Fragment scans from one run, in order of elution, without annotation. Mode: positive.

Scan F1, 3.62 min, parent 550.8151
70.0749[17] 120.0903[4] 127.0971[3] 133.0708[9] 136.0860[37] 137.0888[4] 155.0922[28] 183.1603[24] 184.1642[3] 211.1561[3] 213.0990[18] 217.1458[22] 218.1493[4] 230.1263[100] 231.1294[12] 233.1412[3] 235.1571[20] 236.1599[3] 240.1839[9] 245.1413[17] 246.1449[3] 252.1476[16] 253.1503[3] 261.1373[3] 263.1526[10] 337.2396[40] 338.2422[10] 342.1973[4] 360.2088[5] 365.2353[23] 366.2383[6] 399.2209[11] 400.2223[3] 484.3108[3] 496.2765[2] 512.3079[3]

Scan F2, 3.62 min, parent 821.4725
70.0742[6] 127.0967[5] 155.0921[15] 169.1447[48] 170.1482[6] 197.1399[12] 215.1512[100] 216.1549[11] 229.1675[7] 230.1262[3] 272.1747[44] 273.1771[8] 310.2272[9] 338.1503[43] 339.1539[7] 339.2547[4] 367.2505[11] 368.2554[3] 385.2625[35] 386.2645[7] 391.2142[3] 409.2265[50] 410.2283[13] 437.2225[97] 438.2249[23] 439.2281[4] 522.3130[9] 523.3195[3] 550.3094[44] 551.3125[15] 552.3164[3] 581.3893[25] 582.3944[9] 607.3328[30] 608.3359[11] 821.4687[4]

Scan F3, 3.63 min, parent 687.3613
70.0747[10] 86.1057[3] 120.0904[4] 157.1080[3] 167.0927[10] 171.0871[3] 183.1606[5] 184.1196[5] 185.1038[7] 189.0989[7] 195.0877[4] 212.1153[20] 213.1174[3] 217.0943[26] 218.0974[3] 229.1674[100] 230.1708[15] 244.1421[3] 288.1338[10] 309.1602[9] 312.1341[3] 314.1635[4] 332.1757[3] 343.2140[5] 350.1504[3] 401.1984[3] 419.2113[3] 440.2690[17] 441.2709[4] 516.2307[6] 534.2415[23] 535.2451[7] 605.2816[3] 619.3226[3] 647.3304[7] 648.3317[3]

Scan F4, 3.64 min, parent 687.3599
70.0748[11] 86.1060[3] 120.0904[4] 157.1079[3] 167.0924[10] 171.0877[3] 183.1605[6] 184.1192[5] 185.1033[7] 189.0984[8] 195.0875[4] 211.1561[3] 212.1147[21] 213.1178[3] 217.0939[28] 229.1671[100] 230.1708[15] 244.1427[4] 288.1333[10] 309.1596[10] 314.1634[5] 326.1872[3] 332.1765[3] 343.2133[5] 350.1505[3] 419.2095[4] 423.2425[3] 440.2690[16] 441.2710[5] 516.2309[6] 534.2411[22] 535.2438[7] 605.2802[3] 619.3253[4] 647.3289[6] 648.3287[3]

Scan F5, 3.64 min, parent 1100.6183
217.1456[4] 230.1261[10] 245.1413[5] 252.1470[2] 263.1523[5] 337.2388[14] 338.2415[2] 360.2077[5] 365.2346[27] 366.2374[5] 399.2205[3] 440.2687[5] 441.2694[2] 507.2809[2] 577.3228[4] 581.3682[2] 594.3478[87] 595.3503[26] 596.3532[5] 604.3355[3] 609.3632[13] 610.3663[4] 661.3611[2] 741.4222[3] 838.4774[33] 839.4804[14] 840.4832[4] 871.5039[16] 872.5073[7] 873.5087[2] 898.5005[2] 899.5025[2] 1001.5453[2] 1083.5962[2] 1100.6194[100]

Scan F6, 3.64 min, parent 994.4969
233.1408[21] 261.1368[56] 262.1403[8] 279.1477[10] 358.1516[22] 359.1375[14] 374.2231[5] 376.2034[100] 377.2069[20] 460.2039[5] 477.2284[8] 478.2133[6] 484.2964[15] 485.3009[6] 488.1980[9] 489.2910[23] 490.2930[6] 505.2243[34] 506.2121[24] 507.2138[5] 573.2905[8] 584.2594[6] 590.3162[11] 591.3028[14] 601.2856[16] 602.2794[6] 618.3128[52] 619.3013[45] 620.3033[14] 715.3691[5] 716.3563[7] 878.4389[15] 879.4285[17] 880.4319[8] 991.5707[7] 994.4952[30]

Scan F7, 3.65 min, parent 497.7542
70.0743[39] 86.1066[12] 101.0805[18] 110.0797[11] 116.0801[100] 117.0830[9] 120.0888[20] 127.0980[9] 133.0699[9] 136.0854[95] 155.0932[14] 157.0713[10] 183.1605[16] 185.0670[20] 211.1566[9] 217.1450[13] 229.1674[13] 230.0907[29] 231.0730[8] 233.1415[32] 243.1217[9] 244.1066[18] 245.1408[14] 247.1176[21] 248.1011[18] 248.1559[11] 261.1353[13] 276.1494[9] 279.1458[14] 313.1277[10] 341.1255[13] 358.1531[29] 359.1369[33] 443.1725[10] 460.2067[10] 488.2014[9]

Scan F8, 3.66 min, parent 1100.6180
217.1453[5] 230.1257[13] 235.1564[2] 245.1406[6] 252.1476[3] 263.1524[6] 337.2387[18] 338.2418[4] 360.2076[7] 365.2344[35] 366.2371[7] 399.2197[5] 440.2684[7] 441.2696[2] 507.2800[3] 577.3221[5] 581.3662[3] 594.3477[98] 595.3494[31] 596.3521[6] 604.3358[3] 609.3627[15] 610.3677[5] 661.3603[3] 741.4205[3] 838.4777[34] 839.4796[15] 840.4822[4] 871.5041[16] 872.5075[7] 873.5104[2] 1001.5485[3] 1083.5966[2] 1100.6188[100]

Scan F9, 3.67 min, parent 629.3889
70.0743[18] 86.1064[7] 120.0907[12] 127.0964[32] 130.0593[7] 147.0869[11] 155.0921[64] 156.0944[6] 183.1604[88] 184.1638[11] 211.1562[64] 212.1590[9] 213.0992[7] 217.1454[19] 226.1304[8] 227.1170[7] 229.1664[28] 231.1824[13] 244.1424[5] 245.1407[17] 246.1535[6] 274.1675[6] 284.1521[21] 286.1901[9] 302.1649[16] 328.2385[100] 329.2411[21] 344.1969[9] 371.2242[9] 383.2462[21] 399.2184[17] 475.3100[8] 484.3127[8] 512.3068[8] 583.3488[11] 629.3887[14]

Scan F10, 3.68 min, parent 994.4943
229.1663[14] 230.1256[11] 233.1399[25] 244.1424[10] 245.1358[9] 261.1366[62] 262.1394[10] 279.1477[9] 358.1528[28] 359.1358[20] 365.2354[10] 376.2032[100] 377.2070[22] 478.2138[8] 484.2970[48] 485.2986[19] 489.2898[23] 505.2240[28] 506.2114[27] 573.2906[8] 590.3176[10] 591.3020[14] 601.2856[12] 618.3122[43] 619.2997[42] 620.3010[14] 716.3540[7] 728.4242[16] 729.4297[11] 878.4371[13] 879.4269[14] 880.4222[8] 990.5676[15] 991.5636[20] 992.5699[10] 994.4963[26]

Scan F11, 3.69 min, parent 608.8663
70.0747[62] 86.1049[28] 110.0805[38] 116.0801[57] 120.0904[27] 136.0855[30] 143.1281[34] 147.0876[14] 155.0924[21] 167.0922[20] 169.1448[20] 171.1234[16] 183.1599[72] 185.1039[21] 199.1187[16] 211.1561[70] 215.1511[20] 217.1449[82] 218.1470[24] 226.1303[18] 226.1669[22] 227.1153[21] 229.1670[100] 230.1258[35] 230.1697[14] 233.1075[21] 244.1395[22] 245.1401[59] 251.1640[22] 326.2222[24] 361.2053[17] 364.1768[56] 408.2053[26] 466.2794[14] 477.2660[41] 523.8088[20]

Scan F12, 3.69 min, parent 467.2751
70.0752[28] 72.0910[9] 84.0537[6] 84.0920[6] 86.1064[34] 102.0639[8] 110.0805[100] 116.0800[50] 120.0886[12] 127.0995[7] 129.1120[10] 136.0883[7] 141.1123[8] 155.0929[8] 166.0728[15] 178.1468[9] 183.1608[22] 184.1177[9] 201.1356[9] 211.1555[22] 212.1114[12] 217.0928[13] 217.1432[9] 223.1665[24] 227.1150[10] 229.1346[6] 229.1696[32] 234.1355[9] 245.0900[17] 245.1385[6] 251.1657[39] 269.1741[8] 279.1613[6] 362.1985[8] 380.2101[18] 461.3090[7]

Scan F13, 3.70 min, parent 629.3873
70.0745[45] 86.1059[14] 116.0808[16] 120.0893[16] 127.0959[25] 129.1108[15] 136.0846[16] 147.0868[13] 155.0922[52] 171.1605[13] 183.1603[55] 197.1401[14] 211.1558[40] 213.0997[21] 213.1348[19] 215.1511[16] 217.1461[36] 226.1324[33] 227.1160[18] 229.1340[14] 229.1671[100] 230.1256[27] 244.1431[27] 245.1364[33] 284.1466[14] 286.1909[37] 302.1655[16] 328.2380[40] 337.2394[14] 342.1951[16] 344.1968[27] 383.2454[63] 384.2489[17] 468.2679[16] 583.3518[17] 627.3748[22]

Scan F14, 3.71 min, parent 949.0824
70.0754[4] 116.0801[4] 197.1401[5] 213.1351[100] 214.1385[15] 215.1480[5] 226.1307[5] 229.1669[10] 230.1255[8] 244.1412[6] 245.1395[6] 263.1520[3] 286.1909[4] 296.2098[3] 312.2061[5] 340.1774[7] 344.1985[4] 360.2101[3] 365.2337[5] 428.2327[5] 440.2691[23] 441.2693[7] 453.2656[8] 454.2680[3] 527.3021[5] 537.3217[3] 540.3002[3] 635.3768[5] 638.3739[7] 653.3856[16] 654.3885[7] 684.3954[8] 685.3976[3] 933.5797[5] 946.5403[11] 947.5383[8]

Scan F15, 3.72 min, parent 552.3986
70.0749[17] 86.1059[7] 116.0807[3] 120.0899[2] 126.0653[2] 136.0860[9] 155.0922[8] 183.1606[40] 184.1630[5] 211.1565[48] 212.1594[7] 213.0992[4] 217.1461[6] 229.1674[100] 230.1260[18] 230.1700[13] 231.1119[6] 235.1570[6] 240.1825[2] 245.1340[6] 252.1469[4] 263.1518[3] 306.2330[4] 324.2437[11] 325.2470[2] 326.2221[2] 337.2381[9] 338.2438[2] 342.2545[6] 365.2362[5] 399.2214[3] 439.3100[4] 552.3995[13]

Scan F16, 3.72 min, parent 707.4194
70.0746[18] 86.1059[9] 110.0810[19] 116.0802[27] 127.0968[9] 141.1125[12] 155.0927[11] 169.1080[18] 183.1605[31] 186.1351[100] 187.1399[9] 211.1552[34] 214.1306[24] 215.1493[12] 229.1670[39] 230.1255[22] 244.1418[22] 245.1386[9] 284.1392[31] 326.2231[16] 344.1946[8] 366.1944[9] 369.2313[8] 381.7128[12] 382.2119[8] 397.2263[15] 438.2549[19] 438.7558[8] 486.7827[12] 487.2852[8] 543.3248[18] 543.8276[12] 600.8615[30] 601.3614[25] 601.8598[8] 625.3405[9]

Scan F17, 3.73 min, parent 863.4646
70.0748[7] 120.0901[9] 141.1124[8] 169.1085[16] 183.1608[5] 199.1193[6] 211.1555[6] 215.1520[9] 217.1452[6] 227.1154[36] 229.1684[16] 230.1270[12] 244.1423[12] 245.1375[11] 298.1886[6] 316.1823[12] 322.1932[6] 326.1868[45] 327.1895[8] 344.2000[6] 374.1881[9] 376.2043[8] 397.2260[7] 413.2379[6] 445.2632[6] 471.2459[5] 473.2609[15] 542.2839[13] 548.2950[51] 549.2982[17] 613.3633[8] 641.3568[27] 642.3608[9] 695.3660[8] 788.4294[7] 863.4632[100]

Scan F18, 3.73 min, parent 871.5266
169.1077[5] 183.1602[5] 185.1757[5] 199.1191[8] 211.1576[9] 213.1721[10] 215.1511[11] 217.1460[15] 227.1151[25] 229.1678[22] 230.1268[17] 244.1422[9] 245.1414[17] 247.1431[5] 284.2113[8] 296.1740[5] 316.1807[9] 326.1879[10] 326.2230[7] 344.1982[100] 345.2019[16] 360.2068[5] 381.2671[6] 408.2071[5] 457.2862[13] 471.2445[8] 491.2718[8] 500.3442[7] 528.3401[12] 549.2902[10] 588.3268[57] 589.3289[18] 659.3661[18] 660.3725[7] 701.4172[8] 871.5270[34]

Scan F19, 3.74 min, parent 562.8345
70.0734[31] 72.0890[22] 84.0523[14] 101.0782[12] 118.0938[18] 120.0884[41] 126.0626[13] 167.1258[12] 171.1571[88] 195.1207[24] 199.1158[69] 199.1525[28] 209.1005[11] 214.1475[11] 217.1418[42] 227.1109[80] 229.1265[36] 245.1367[61] 247.1375[15] 292.1751[20] 326.1807[24] 342.1909[84] 343.1942[19] 344.1917[92] 345.1947[18] 358.2226[28] 375.2487[11] 427.2813[40] 428.2841[12] 455.2764[100] 456.2798[32] 472.3032[54] 473.3060[18] 486.2833[23] 555.3423[32] 556.3450[13]

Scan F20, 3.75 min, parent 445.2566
70.0739[25] 72.0882[4] 110.0794[4] 116.0783[4] 119.0559[6] 120.0886[8] 121.0910[3] 127.0939[13] 128.0982[3] 136.0835[100] 137.0874[11] 155.0891[25] 156.0933[3] 183.1566[6] 217.1417[40] 218.1449[9] 229.1637[73] 230.1660[10] 233.1368[3] 235.1530[32] 236.1553[4] 245.1382[36] 246.1409[5] 247.1476[2] 252.1470[3] 261.1319[4] 263.1457[9] 286.1845[16] 287.1913[3] 302.1614[7] 337.2317[3] 360.2011[3] 383.2396[22] 384.2411[3] 399.2148[15] 400.2157[5]

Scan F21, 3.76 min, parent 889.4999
155.0887[3] 217.1418[8] 229.1630[25] 230.1663[3] 235.1527[4] 244.1379[2] 245.1367[11] 263.1478[9] 286.1854[11] 337.2328[2] 360.2018[8] 383.2392[100] 384.2424[21] 385.2439[3] 399.2130[6] 479.2769[2] 507.2721[4] 530.3094[5] 604.3272[2] 627.3637[41] 628.3669[16] 629.3690[3] 661.3474[3] 790.4298[4] 889.4998[29]

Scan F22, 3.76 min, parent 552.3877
70.0735[17] 86.1045[9] 116.0793[4] 126.0636[4] 136.0833[12] 147.0833[3] 155.0894[8] 183.1571[46] 184.1596[6] 200.1476[3] 211.1523[55] 212.1544[7] 213.0751[6] 215.1461[3] 217.1406[8] 229.1633[100] 230.1213[21] 230.1662[17] 231.1232[2] 235.1507[5] 244.1383[6] 245.1344[6] 252.1416[4] 263.1480[3] 282.0964[12] 306.2276[4] 310.0920[6] 324.2376[11] 326.2160[2] 337.2341[10] 342.1916[2] 342.2486[6] 365.2275[5] 421.2963[2] 439.3035[4] 552.3892[14]

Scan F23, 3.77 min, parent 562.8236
70.0720[34] 72.0877[24] 84.0505[15] 101.0768[14] 118.0915[18] 120.0861[41] 126.0602[15] 167.1227[13] 171.1540[86] 195.1170[24] 199.1123[69] 199.1488[27] 209.0963[12] 214.1436[12] 217.1380[41] 227.1067[73] 229.1224[36] 245.1316[62] 247.1330[15] 292.1697[19] 326.1745[22] 342.1845[86] 343.1875[20] 344.1851[82] 345.1883[17] 358.2160[30] 375.2422[11] 427.2733[42] 428.2765[13] 455.2678[100] 456.2711[32] 472.2944[52] 473.2968[17] 486.2734[22] 555.3317[32] 556.3337[12]

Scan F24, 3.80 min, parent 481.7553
70.0717[16] 72.0876[7] 86.1021[4] 103.0598[5] 110.0770[7] 120.0863[100] 121.0896[13] 141.1054[4] 143.1222[6] 169.1031[4] 171.1165[7] 183.1183[3] 183.1510[4] 197.1335[4] 199.1128[15] 200.1166[3] 201.1276[4] 217.1377[34] 218.1394[5] 223.1114[17] 224.1161[4] 226.1220[3] 227.1060[44] 228.1100[8] 229.1583[9] 245.1329[28] 246.1347[6] 268.1678[7] 298.1809[6] 326.1731[20] 327.1769[3] 374.1720[5] 425.2346[3] 443.2280[3] 471.2240[11] 472.2305[5]

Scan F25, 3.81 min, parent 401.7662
70.0715[26] 86.1033[14] 98.0636[5] 110.0767[51] 116.0761[6] 122.0754[4] 138.0716[8] 148.0559[5] 155.1248[6] 166.0662[39] 167.0707[6] 169.1370[5] 178.1411[11] 183.1541[17] 190.1403[4] 197.1293[6] 211.1504[8] 221.1428[5] 223.1590[37] 224.1632[9] 229.1584[42] 230.1618[10] 233.1434[9] 234.1254[30] 243.1388[25] 251.1542[100] 252.1554[12] 257.1561[5] 261.1363[14] 279.1500[13] 324.2321[5] 331.1842[5] 364.2370[52] 365.2399[12] 376.1975[28] 377.2037[4]

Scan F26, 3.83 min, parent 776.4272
70.0723[6] 119.0865[4] 120.0866[4] 148.0657[4] 169.1387[6] 197.1332[11] 209.0973[4] 229.1581[6] 230.1178[22] 245.1173[100] 246.1207[14] 296.2005[17] 298.1790[5] 331.1649[15] 342.1844[10] 355.1642[7] 395.2693[8] 397.2482[7] 427.2739[5] 430.2330[4] 455.2680[12] 456.2715[4] 472.2949[7] 486.2726[4] 496.3151[6] 527.2834[5] 555.3306[6] 583.3260[32] 584.3282[14] 608.3415[6] 626.3531[11] 627.3552[3] 707.4102[10] 708.4080[6] 725.4200[20] 726.4246[9]

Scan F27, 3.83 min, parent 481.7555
70.0719[27] 72.0883[8] 86.1015[9] 103.0597[5] 110.0761[28] 116.0755[12] 120.0858[100] 121.0887[12] 129.1085[7] 141.1072[5] 143.1205[7] 171.1176[6] 175.1130[5] 183.1559[19] 199.1137[11] 211.1487[16] 217.1375[24] 223.1116[11] 223.1563[9] 226.1203[6] 227.1070[34] 229.1578[42] 237.0732[7] 237.1335[6] 245.1317[23] 251.1511[16] 261.1352[6] 268.1686[8] 294.1568[5] 327.1763[6] 342.1855[5] 379.2497[6] 407.2404[8] 471.2241[6] 472.2278[7] 476.3061[5]

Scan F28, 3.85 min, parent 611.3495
70.0721[12] 84.0502[4] 86.1025[6] 101.0766[5] 120.0864[8] 148.0661[5] 169.1380[17] 195.1167[6] 197.1328[30] 198.1352[4] 201.1267[6] 209.0974[5] 212.1069[4] 217.1378[7] 227.1070[4] 229.1588[4] 245.1174[100] 246.1203[14] 295.1942[4] 296.1999[29] 297.2031[6] 342.1842[20] 343.1874[5] 355.1637[5] 358.2148[5] 393.2520[4] 395.2678[14] 396.2701[3] 427.2719[8] 455.2673[16] 456.2714[5] 472.2932[6] 492.3212[7] 555.3319[5] 583.3259[21] 584.3278[8]

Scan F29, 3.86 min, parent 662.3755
70.0719[12] 86.1024[8] 101.0774[4] 120.0860[6] 148.0655[5] 169.1378[6] 195.1169[4] 197.1328[7] 199.1117[8] 209.0958[5] 211.1485[4] 217.1375[6] 227.1068[5] 229.1593[10] 230.1181[4] 244.1332[9] 245.1171[100] 246.1202[12] 296.2008[8] 297.1906[6] 298.1797[23] 342.1842[15] 355.1626[6] 369.2528[6] 397.2469[27] 398.2503[5] 427.2761[5] 455.2672[13] 468.3201[4] 472.2910[6] 496.3143[22] 497.3180[5] 555.3331[4] 583.3250[20] 584.3282[8] 593.3658[5]

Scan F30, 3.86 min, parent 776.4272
70.0717[8] 86.1028[5] 120.0862[6] 136.0815[5] 169.1382[5] 183.1542[9] 197.1331[11] 211.1480[9] 215.1433[7] 217.1371[7] 229.1586[28] 230.1179[22] 244.1319[14] 245.1175[100] 246.1207[12] 296.2003[16] 298.1809[6] 326.2110[5] 331.1644[13] 342.1848[12] 344.1848[7] 355.1614[6] 395.2669[8] 455.2664[11] 471.2857[6] 472.2908[7] 496.3116[6] 555.3317[5] 583.3267[30] 584.3279[12] 608.3431[6] 626.3536[9] 707.4087[9] 725.4230[17] 726.4249[8] 774.4288[6]

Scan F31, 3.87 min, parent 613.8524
70.0718[14] 84.0507[4] 86.1024[8] 101.0767[6] 120.0862[9] 169.1381[20] 195.1170[5] 197.1327[32] 198.1349[5] 201.1277[5] 209.0966[5] 212.1069[4] 217.1370[7] 227.1082[5] 229.1583[8] 245.1172[100] 246.1211[14] 255.1157[5] 283.1113[5] 295.1913[4] 296.1998[29] 297.2035[7] 342.1842[20] 343.1863[4] 355.1636[6] 358.2154[5] 393.2515[5] 395.2678[15] 427.2724[9] 455.2665[15] 456.2693[4] 472.2951[6] 492.3188[9] 555.3288[5] 583.3250[20] 584.3268[8]

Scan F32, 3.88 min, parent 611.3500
70.0722[23] 86.1023[11] 120.0859[17] 136.0809[6] 148.0659[9] 169.1379[18] 171.1541[18] 181.1003[7] 183.1541[12] 195.1181[9] 197.1327[29] 199.1125[9] 199.1480[25] 201.1280[8] 209.0972[9] 211.1471[7] 217.1369[8] 227.1064[17] 229.1226[7] 229.1574[13] 245.1174[100] 246.1210[15] 296.2003[25] 342.1844[25] 343.1872[6] 344.1851[20] 355.1624[8] 395.2667[14] 427.2731[10] 455.2678[24] 472.2942[11] 486.2731[6] 492.3215[9] 555.3301[7] 583.3259[32] 584.3275[12]

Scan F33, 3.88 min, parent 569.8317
70.0713[37] 72.0872[10] 86.1026[27] 110.0764[16] 120.0865[33] 126.0622[10] 132.1078[12] 136.0811[15] 171.1539[26] 183.1542[18] 185.1689[41] 195.1168[16] 197.1331[14] 199.1117[25] 209.0960[11] 211.1475[21] 212.1074[11] 213.1639[42] 217.1376[30] 227.1062[33] 229.1586[60] 230.1196[20] 243.1363[11] 244.1347[21] 245.1191[100] 246.1255[16] 340.1925[10] 342.1848[56] 343.1862[12] 358.2084[28] 427.2729[24] 455.2671[52] 456.2717[15] 472.2937[23] 486.2705[13] 555.3309[17]

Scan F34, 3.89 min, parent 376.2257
91.0608[7] 105.0801[2] 106.0706[25] 107.0751[3] 116.0782[4] 118.0706[13] 119.0749[3] 129.0771[2] 129.1070[2] 132.0870[3] 145.1061[4] 146.0662[3] 147.1187[2] 174.0921[3] 174.1318[100] 175.1357[11] 203.1585[2] 217.1370[27] 231.1531[24] 244.1712[3] 259.1461[4] 263.1428[44] 264.1459[6] 376.2284[6]

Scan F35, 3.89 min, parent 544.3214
70.0718[46] 86.1029[22] 110.0767[63] 116.0765[87] 120.0863[26] 127.0921[78] 134.0765[14] 155.0864[100] 156.0871[14] 183.1545[54] 184.1576[12] 195.1196[11] 195.1535[9] 211.1484[39] 217.1389[18] 223.1561[17] 229.1244[9] 229.1583[95] 230.1612[9] 233.1438[11] 244.1328[9] 245.1314[15] 251.1540[31] 274.1603[11] 279.1487[27] 284.1379[17] 287.1461[16] 302.1545[9] 326.2089[9] 342.1811[9] 348.2065[50] 392.2362[29] 399.2108[15] 433.2889[13] 461.2895[31] 495.2762[11]

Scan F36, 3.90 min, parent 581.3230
70.0720[37] 72.0867[9] 86.1024[20] 110.0761[15] 116.0753[38] 120.0860[10] 136.0806[11] 155.0871[11] 169.1375[12] 182.0489[14] 183.1535[38] 185.1704[14] 186.1301[17] 197.1318[12] 209.1316[10] 211.1496[37] 213.0885[14] 215.1413[12] 217.1378[13] 223.1599[12] 226.1220[22] 229.1592[100] 230.1168[25] 230.1615[12] 243.1386[10] 244.1338[13] 245.1211[18] 251.1547[19] 284.1300[21] 314.1643[9] 326.2118[17] 342.1825[11] 365.2214[10] 378.1691[11] 467.1871[9] 468.2473[11]

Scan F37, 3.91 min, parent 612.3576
70.0717[19] 72.0876[12] 120.0858[22] 169.1383[9] 171.1537[80] 172.1576[8] 195.1169[13] 197.1324[14] 199.1124[42] 199.1482[100] 200.1512[14] 217.1369[20] 227.1070[51] 228.1095[8] 229.1221[27] 245.1276[30] 247.1326[11] 296.2004[8] 298.2154[12] 326.1743[10] 342.1846[45] 343.1883[10] 344.1848[83] 345.1878[17] 358.2161[14] 359.2135[7] 427.2735[19] 455.2680[43] 456.2710[15] 472.2937[19] 473.2966[7] 486.2725[13] 554.3350[7] 555.3309[19] 583.3260[72] 584.3279[28]

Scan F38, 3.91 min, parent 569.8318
70.0723[48] 72.0879[14] 84.0505[14] 86.1022[27] 110.0760[19] 116.0758[14] 120.0865[24] 136.0808[16] 171.1536[28] 183.1539[19] 185.1694[38] 195.1160[17] 197.1330[14] 199.1102[25] 199.1472[12] 211.1485[16] 213.1639[37] 217.1382[36] 226.1228[20] 227.1072[35] 229.1589[84] 230.1167[16] 243.1383[14] 244.1357[14] 245.1185[100] 246.1247[13] 342.1849[58] 343.1862[13] 358.2046[28] 359.2078[13] 427.2703[26] 455.2664[60] 456.2701[17] 468.2527[13] 472.2932[22] 555.3338[19]

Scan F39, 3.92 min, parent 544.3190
70.0716[54] 86.1005[13] 110.0771[60] 116.0758[85] 120.0857[27] 127.0921[77] 136.0814[12] 155.0861[87] 156.0904[10] 183.1531[59] 211.1117[11] 211.1468[42] 212.1497[9] 215.1404[17] 217.1362[19] 223.1595[21] 226.1230[13] 227.1064[13] 229.1590[100] 230.1627[14] 233.1368[10] 244.1332[10] 245.1334[19] 251.1557[26] 274.1543[9] 279.1494[21] 284.1354[15] 326.2069[10] 342.1861[14] 348.2079[32] 349.2036[12] 392.2315[21] 393.2319[10] 399.2093[19] 433.2955[9] 461.2884[38]

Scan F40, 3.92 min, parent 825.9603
169.1374[6] 197.1329[12] 199.1119[19] 227.1068[34] 229.1223[12] 229.1581[7] 230.1178[28] 244.1335[10] 245.1317[7] 247.1327[8] 296.2003[22] 298.1789[6] 331.1641[20] 342.1844[11] 344.1847[100] 345.1877[18] 395.2676[13] 397.2477[9] 430.2321[6] 454.2326[6] 455.2666[15] 472.2421[6] 472.2945[8] 486.2719[6] 496.3150[9] 527.2850[7] 555.3297[7] 583.3260[46] 584.3282[17] 608.3433[9] 626.3522[17] 627.3547[6] 707.4093[19] 708.4088[9] 725.4207[42] 726.4246[17]

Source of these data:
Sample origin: Staphylococcus aureus
MS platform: maXis
Preparation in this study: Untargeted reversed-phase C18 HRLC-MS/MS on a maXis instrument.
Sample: method: RP-C18 untargeted LC-MS/MS, maXis; medium: RPMI
Dataset: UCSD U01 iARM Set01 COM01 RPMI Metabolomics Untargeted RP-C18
